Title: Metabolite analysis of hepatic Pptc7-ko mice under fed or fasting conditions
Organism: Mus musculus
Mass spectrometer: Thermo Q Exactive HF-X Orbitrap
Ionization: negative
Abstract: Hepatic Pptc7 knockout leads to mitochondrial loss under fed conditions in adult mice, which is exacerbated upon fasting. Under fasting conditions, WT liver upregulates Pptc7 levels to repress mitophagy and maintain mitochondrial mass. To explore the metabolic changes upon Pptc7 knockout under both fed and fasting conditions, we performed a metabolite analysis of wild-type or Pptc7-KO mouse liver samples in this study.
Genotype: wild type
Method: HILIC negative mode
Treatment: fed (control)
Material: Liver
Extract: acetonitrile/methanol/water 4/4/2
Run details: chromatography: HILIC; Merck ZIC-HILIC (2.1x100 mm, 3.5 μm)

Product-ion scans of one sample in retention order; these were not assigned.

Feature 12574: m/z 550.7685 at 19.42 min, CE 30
550.7691 100
532.7586 53
508.8125 4
483.7340 2
415.8203 2
299.9980 2
274.8807 8
231.8715 2
86.0206 2
85.8806 3

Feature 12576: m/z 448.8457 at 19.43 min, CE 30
412.8245 100
370.8678 2

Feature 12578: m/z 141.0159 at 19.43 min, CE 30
108.5376 17
96.5422 18
96.3158 21
77.5123 16
75.6565 18
65.5088 15
59.0127 100
52.4290 15
52.2623 17
52.0956 18

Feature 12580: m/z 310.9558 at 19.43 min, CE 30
292.8914 55
274.8808 100
232.9245 3

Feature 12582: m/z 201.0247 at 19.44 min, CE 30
201.0248 27
159.0141 3
157.0348 11
59.0128 100

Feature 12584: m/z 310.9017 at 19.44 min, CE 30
292.8914 59
274.8809 100
232.9246 3

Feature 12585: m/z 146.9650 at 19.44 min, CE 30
127.1544 9
111.6280 8
91.3637 10
81.0753 7
67.2351 10
61.9872 100
59.3071 7
54.1769 8
54.1754 8

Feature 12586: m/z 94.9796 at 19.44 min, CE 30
94.9795 25
76.9689 100

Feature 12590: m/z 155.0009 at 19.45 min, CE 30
136.9358 2
59.0413 1
59.0127 100
58.9834 2

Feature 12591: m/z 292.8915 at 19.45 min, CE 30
292.8913 26
274.8807 100
232.9243 20

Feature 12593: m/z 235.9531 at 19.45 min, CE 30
217.9091 4
61.9872 100
59.0127 2

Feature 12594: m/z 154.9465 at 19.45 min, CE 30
154.9465 24
136.9358 2
59.0127 100
58.9834 1

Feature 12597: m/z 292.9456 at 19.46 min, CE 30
274.8809 100
232.9244 20

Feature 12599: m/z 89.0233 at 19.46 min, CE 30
89.0234 100
87.0078 2
71.0128 4
60.9920 3

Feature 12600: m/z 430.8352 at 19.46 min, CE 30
412.8248 100

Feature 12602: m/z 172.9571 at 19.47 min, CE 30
172.9571 13
155.9459 1
154.9464 100
136.9356 1
76.9688 1

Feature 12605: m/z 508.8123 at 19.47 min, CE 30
508.8126 100
490.8018 45
412.8246 4
229.9518 1

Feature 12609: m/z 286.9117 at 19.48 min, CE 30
232.9243 100

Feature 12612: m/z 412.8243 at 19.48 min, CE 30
412.8248 100
82.9531 2

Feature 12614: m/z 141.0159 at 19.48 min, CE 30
131.2247 20
93.5478 24
88.5692 19
81.1628 19
61.8170 17
59.0127 100

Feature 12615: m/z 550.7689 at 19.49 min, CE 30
550.7692 100
532.7582 51
508.8147 2
427.9422 1
415.3903 1
274.8811 11
241.7820 1
219.0748 1
181.9476 2
129.1451 1

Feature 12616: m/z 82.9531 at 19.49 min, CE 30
82.9531 100
66.9581 4

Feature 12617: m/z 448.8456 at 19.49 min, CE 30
412.8249 100
370.8677 1

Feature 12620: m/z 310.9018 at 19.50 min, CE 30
292.8913 58
274.8808 100
232.9242 3

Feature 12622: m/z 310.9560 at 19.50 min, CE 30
292.8914 56
274.8809 100
232.9244 3

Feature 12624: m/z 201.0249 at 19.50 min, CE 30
201.0249 31
159.0142 3
157.0348 12
59.0127 100

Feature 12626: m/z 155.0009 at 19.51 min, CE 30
136.9358 2
59.0127 100

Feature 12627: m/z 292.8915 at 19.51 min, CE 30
292.8914 24
274.8808 100
232.9243 20

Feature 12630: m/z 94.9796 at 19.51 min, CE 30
94.9795 27
76.9689 100

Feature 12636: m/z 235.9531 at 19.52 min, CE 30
217.9091 4
61.9872 100
61.9557 2
59.0127 2
